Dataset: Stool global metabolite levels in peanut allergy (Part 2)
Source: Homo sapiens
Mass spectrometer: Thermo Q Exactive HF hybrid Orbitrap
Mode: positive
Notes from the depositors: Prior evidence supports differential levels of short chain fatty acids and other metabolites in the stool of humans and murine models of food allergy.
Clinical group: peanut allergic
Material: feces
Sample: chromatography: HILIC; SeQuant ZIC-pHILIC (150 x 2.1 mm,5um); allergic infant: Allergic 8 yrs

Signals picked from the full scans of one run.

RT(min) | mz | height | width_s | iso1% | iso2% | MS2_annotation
5.71 | 224.0918 | 2.4e6 | 23 | 7 | - |
5.71 | 152.0344 | 1.5e6 | 18 | - | - | C7H6NO3+
5.71 | 212.1028 | 1.4e6 | 27 | - | - |
5.71 | 244.1178 | 8.9e5 | 19 | 12 | - | C11H18NO5+
5.73 | 169.0608 | 5.5e6 | 19 | 3 | - | C7H9N2O3+
5.73 | 170.0812 | 5.4e6 | 36 | 4 | - |
5.84 | 181.1071 | 4.9e6 | 21 | 3 | - |
5.84 | 113.0349 | 4.0e6 | 15 | 2 | - |
5.84 | 198.1337 | 3.0e6 | 19 | 4 | - | C7H20NO5+
5.84 | 365.2056 | 1.1e6 | 28 | 15 | - |
5.84 | 203.0892 | 8.7e5 | 18 | - | - |
5.86 | 178.1074 | 5.2e6 | 22 | 4 | - |
5.96 | 228.0866 | 2.1e6 | 18 | 6 | - | C10H14NO5+
5.98 | 178.0534 | 3.5e6 | 22 | - | - |
6.02 | 189.1234 | 6.6e6 | 41 | 4 | 2 |
6.02 | 114.0553 | 1.4e6 | 22 | - | - |
6.05 | 211.1079 | 1.8e6 | 41 | - | - |
6.11 | 160.0968 | 3.9e7 | 28 | 6 | - |
6.11 | 100.0761 | 1.9e7 | 28 | 3 | - |
6.17 | 226.1073 | 1.3e7 | 30 | 5 | - |
6.19 | 187.0826 | 4.4e7 | 18 | 4 | - |
6.19 | 220.1190 | 9.7e6 | 23 | 3 | - |
6.19 | 223.1077 | 6.3e6 | 23 | - | - |
6.19 | 200.0918 | 5.6e6 | 33 | 4 | - |
6.19 | 209.0646 | 3.7e6 | 15 | 4 | - |
6.19 | 144.0768 | 3.4e6 | 15 | 4 | - |
6.19 | 241.1182 | 2.4e6 | 22 | 5 | - |
6.19 | 115.0505 | 2.1e6 | 15 | - | - |
6.19 | 182.0814 | 1.1e6 | 57 | - | - |
6.28 | 229.1183 | 7.4e6 | 25 | 4 | - |
6.28 | 212.0951 | 5.1e6 | 60 | - | - |
6.30 | 144.0656 | 5.5e6 | 23 | - | - |
6.30 | 228.1231 | 1.1e6 | 23 | - | - | C11H18NO4+
6.32 | 174.0761 | 1.8e7 | 22 | 4 | 2 |
6.32 | 172.0969 | 2.4e6 | 29 | 6 | - | C8H14NO3+
6.32 | 156.0657 | 1.7e6 | 20 | 5 | - |
6.32 | 204.1230 | 1.1e6 | 79 | - | - | C9H18NO4+
6.32 | 239.1390 | 8.0e5 | 29 | - | - |
6.34 | 245.0955 | 2.3e6 | 17 | 9 | - |
6.34 | 212.1027 | 1.9e6 | 20 | 6 | - |
6.39 | 239.1392 | 7.6e5 | 9 | - | - |
6.44 | 180.1021 | 9.4e5 | 28 | - | - |
6.46 | 219.1340 | 3.4e6 | 32 | 4 | - |
6.46 | 188.1645 | 3.1e6 | 22 | 5 | - |
6.46 | 143.0816 | 2.6e6 | 20 | 3 | - |
6.46 | 136.0619 | 2.3e6 | 16 | - | - |
6.46 | 213.0871 | 2.1e6 | 21 | 11 | - | C9H13N2O4+
6.46 | 231.1129 | 1.6e6 | 23 | - | - | C13H15N2O2+
6.46 | 215.1391 | 1.4e6 | 22 | 7 | - |
6.46 | 214.1074 | 1.3e6 | 27 | - | - |
6.48 | 218.0848 | 1.1e6 | 21 | 8 | - |
6.48 | 206.1024 | 8.3e5 | 40 | - | - |
6.53 | 164.0919 | 1.9e6 | 20 | 4 | - |
6.55 | 212.0951 | 5.2e6 | 17 | - | - |
6.55 | 170.0812 | 4.2e6 | 21 | - | - |
6.55 | 188.0918 | 3.0e6 | 26 | 5 | - |
6.55 | 242.1022 | 2.7e6 | 14 | 6 | - |
6.55 | 132.0657 | 2.2e6 | 16 | - | - |
6.55 | 183.0766 | 1.8e6 | 20 | 7 | - |
6.55 | 168.1020 | 9.9e5 | 17 | - | - |
6.58 | 215.1027 | 6.2e6 | 26 | 6 | - | C9H15N2O4+
6.60 | 157.0973 | 2.0e6 | 12 | 4 | - | C7H13N2O2+
6.62 | 146.0811 | 9.7e6 | 23 | - | - |
6.62 | 171.0764 | 8.8e6 | 19 | 3 | - |
6.62 | 128.0708 | 4.3e6 | 14 | 3 | - | C6H10NO2+
6.62 | 154.0863 | 3.7e6 | 17 | 5 | - | C8H12NO2+
6.62 | 168.0656 | 3.1e6 | 18 | 6 | - |
6.62 | 240.0865 | 3.0e6 | 12 | - | - | C11H14NO5+
6.62 | 187.1078 | 1.9e6 | 21 | - | - |
6.62 | 188.1283 | 1.3e6 | 16 | - | - |
6.65 | 202.1073 | 7.6e6 | 18 | - | - |
6.65 | 190.1073 | 7.3e6 | 41 | 4 | - |
6.65 | 197.0921 | 5.5e6 | 16 | 5 | - |
6.65 | 176.1282 | 3.1e6 | 18 | 5 | - |
6.65 | 235.1735 | 2.5e6 | 15 | 5 | - |
6.65 | 110.0604 | 2.4e6 | 16 | - | - | C6H8NO+
6.65 | 209.0921 | 1.1e6 | 16 | 17 | - |
6.71 | 180.1230 | 2.3e6 | 9 | 5 | - |
6.71 | 141.0954 | 8.7e5 | 6 | - | - |
6.73 | 234.1698 | 4.7e7 | 15 | - | - | C11H24NO4+
6.73 | 185.0920 | 6.7e6 | 22 | 6 | - |
6.73 | 208.0634 | 1.0e6 | 20 | - | - |
6.75 | 165.0759 | 9.5e6 | 37 | - | - | C6H13O5+
6.75 | 187.0576 | 4.2e6 | 20 | - | - |
6.75 | 147.0651 | 2.9e6 | 39 | - | - |
6.75 | 171.1127 | 8.8e5 | 20 | - | - |
6.75 | 175.1079 | 7.5e5 | 24 | - | - |
6.81 | 320.1972 | 1.5e6 | 21 | - | - | C17H26N3O3+
6.81 | 330.1765 | 8.1e5 | 15 | - | - |
6.83 | 166.0501 | 2.4e6 | 10 | - | - |
6.83 | 141.0344 | 1.7e6 | 9 | - | - |
6.83 | 335.1293 | 1.3e6 | 21 | 7 | - |
6.83 | 188.0740 | 9.7e5 | 16 | - | - |
6.83 | 95.0607 | 9.4e5 | 9 | - | - |
6.86 | 226.1072 | 8.7e5 | 21 | - | - |
6.86 | 208.0642 | 8.6e5 | 14 | - | - |
6.86 | 141.0485 | 8.4e5 | 21 | - | - |
6.88 | 335.1319 | 1.1e6 | 25 | 8 | - |
6.88 | 140.6683 | 1.1e6 | 22 | - | - |
6.88 | 232.1174 | 8.0e5 | 36 | - | - |
6.92 | 144.1018 | 4.4e6 | 25 | - | - |
6.92 | 320.1953 | 1.5e6 | 37 | - | - | C17H26N3O3+
6.92 | 141.4648 | 9.2e5 | 17 | - | - |
6.92 | 330.1740 | 8.7e5 | 29 | 17 | - |
6.92 | 262.1113 | 8.6e5 | 24 | - | - |
6.94 | 166.0504 | 3.0e6 | 15 | 13 | - |
6.94 | 95.0608 | 1.3e6 | 14 | - | - |
6.94 | 96.0683 | 1.0e6 | 15 | - | - |
6.94 | 217.1184 | 8.5e5 | 34 | - | - |
6.94 | 234.1326 | 7.9e5 | 26 | - | - |
6.94 | 162.0761 | 7.9e5 | 20 | - | - |
6.94 | 118.0652 | 7.7e5 | 12 | - | - |
6.96 | 330.1550 | 5.1e6 | 12 | 14 | - |
6.96 | 115.0868 | 3.0e6 | 17 | - | - |
6.96 | 166.1257 | 1.8e6 | 14 | 8 | - |
6.96 | 256.1394 | 1.1e6 | 12 | - | - | C9H22NO7+
6.96 | 183.1058 | 1.1e6 | 35 | - | - |
6.96 | 96.0687 | 1.0e6 | 22 | - | - |
6.99 | 141.0657 | 1.3e9 | 23 | 7 | - |
6.99 | 142.0630 | 6.9e6 | 22 | 8 | - |
6.99 | 330.1532 | 4.3e6 | 19 | 17 | - |
6.99 | 237.1589 | 1.7e6 | 29 | - | - | C13H21N2O2+
6.99 | 217.1176 | 1.2e6 | 17 | - | - |
7.01 | 331.1295 | 1.1e6 | 17 | 15 | - |
7.01 | 141.1261 | 9.9e5 | 18 | - | - |
7.01 | 144.0807 | 8.2e5 | 19 | - | - |
7.03 | 166.0861 | 5.6e8 | 20 | 10 | - |
7.03 | 141.0970 | 3.0e6 | 10 | - | - |
7.03 | 320.1975 | 1.4e6 | 18 | 35 | - |
7.03 | 141.0827 | 1.3e6 | 23 | - | - |
7.03 | 331.1270 | 9.8e5 | 17 | 17 | - |
7.03 | 149.0595 | 7.7e5 | 17 | - | - |
7.06 | 120.0809 | 8.0e7 | 19 | 4 | - |
7.06 | 141.0354 | 6.0e6 | 11 | 7 | - |
7.06 | 166.0471 | 2.1e6 | 15 | - | - |
7.06 | 215.1026 | 1.4e6 | 26 | - | - | C9H15N2O4+
7.06 | 261.0931 | 8.4e5 | 29 | - | - |
7.08 | 176.1134 | 1.1e7 | 18 | - | - |
7.08 | 103.0546 | 2.3e6 | 19 | - | - |
7.08 | 155.0817 | 9.6e5 | 12 | - | - |
7.08 | 117.0549 | 9.4e5 | 31 | - | - |
7.08 | 162.0762 | 9.4e5 | 16 | - | - |
7.08 | 164.0741 | 8.0e5 | 11 | - | - |
7.08 | 99.0445 | 7.8e5 | 27 | - | - |
7.11 | 265.1546 | 6.6e6 | 18 | 7 | - | C14H21N2O3+
7.11 | 256.1379 | 1.6e6 | 19 | 11 | - | C9H22NO7+
7.11 | 639.3364 | 9.1e5 | 19 | - | - |
7.11 | 261.0956 | 7.7e5 | 23 | - | - |
7.14 | 182.1022 | 3.3e7 | 37 | - | - |
7.14 | 286.1292 | 9.7e5 | 16 | - | - | C13H20NO6+
7.14 | 639.3410 | 9.7e5 | 34 | - | - |
7.14 | 230.1013 | 9.1e5 | 17 | - | - | C10H16NO5+
7.17 | 286.1271 | 9.9e5 | 17 | - | - | C13H20NO6+
7.19 | 213.1233 | 8.4e5 | 31 | - | - |
7.22 | 230.1027 | 1.4e6 | 18 | - | - | C10H16NO5+
7.24 | 151.0424 | 3.8e6 | 14 | - | - |
7.24 | 235.1804 | 2.9e6 | 37 | - | - |
7.24 | 174.0762 | 2.0e6 | 15 | 8 | - |
7.24 | 211.1078 | 1.2e6 | 19 | - | - |
7.24 | 134.0812 | 1.0e6 | 35 | - | - |
7.24 | 171.0765 | 9.7e5 | 25 | - | - |
7.27 | 183.0766 | 2.4e6 | 17 | 6 | - |
7.29 | 167.0372 | 3.0e7 | 17 | 3 | 2 |
7.29 | 245.1131 | 4.0e6 | 15 | 5 | - | C10H17N2O5+
7.29 | 155.0452 | 2.1e6 | 14 | - | - | C6H7N2O3+
7.34 | 212.0950 | 4.7e6 | 23 | - | - |
7.34 | 199.0714 | 1.2e6 | 19 | 9 | - |
7.34 | 200.1029 | 1.0e6 | 20 | - | - |
7.37 | 176.0918 | 4.9e6 | 17 | 4 | 4 |
7.37 | 256.1290 | 4.2e6 | 17 | 6 | - | C11H18N3O4+
7.37 | 214.1186 | 2.2e6 | 25 | - | - |
7.37 | 174.1489 | 1.1e6 | 18 | - | - |
7.37 | 184.0969 | 8.1e5 | 28 | 10 | - |
7.40 | 119.0164 | 5.6e6 | 14 | 2 | 2 |
7.42 | 173.0920 | 6.6e7 | 17 | 5 | - |
7.42 | 137.0266 | 5.6e7 | 17 | 3 | 3 |
7.42 | 241.1544 | 2.2e7 | 14 | 4 | - | C12H21N2O3+
7.42 | 313.1398 | 1.4e6 | 27 | - | - | C14H21N2O6+
7.42 | 313.1377 | 1.4e6 | 27 | - | - | C14H21N2O6+
7.45 | 174.1125 | 4.1e6 | 16 | 6 | - |
7.45 | 186.0765 | 2.0e6 | 21 | 8 | - |
7.45 | 132.0740 | 1.7e6 | 8 | - | - |
7.45 | 208.0967 | 1.6e6 | 16 | 11 | - |
7.45 | 294.1319 | 1.2e6 | 16 | - | - |
7.45 | 132.1282 | 1.1e6 | 8 | - | - |
7.48 | 140.0706 | 8.5e6 | 18 | 4 | - |
7.48 | 268.1210 | 4.2e6 | 9 | 7 | 3 |
7.48 | 234.1335 | 1.4e6 | 19 | 14 | - |
7.48 | 294.1340 | 1.3e6 | 16 | - | - |
7.48 | 270.1432 | 9.0e5 | 16 | 16 | - |
7.50 | 168.0656 | 3.9e6 | 19 | - | - |
7.50 | 132.1286 | 2.1e6 | 7 | - | - |
7.52 | 270.1455 | 8.2e5 | 18 | 18 | - |
7.56 | 227.1388 | 2.8e6 | 14 | 10 | - | C11H19N2O3+
7.56 | 260.1479 | 1.2e6 | 18 | 25 | - | C12H22NO5+
7.56 | 260.1500 | 1.0e6 | 19 | 29 | - | C12H22NO5+
7.58 | 186.0871 | 4.4e7 | 16 | 4 | - |
7.58 | 210.1125 | 3.8e6 | 19 | 10 | - | C11H16NO3+
7.58 | 276.1081 | 2.0e6 | 21 | 10 | - |
7.58 | 173.1286 | 1.5e6 | 26 | - | - |
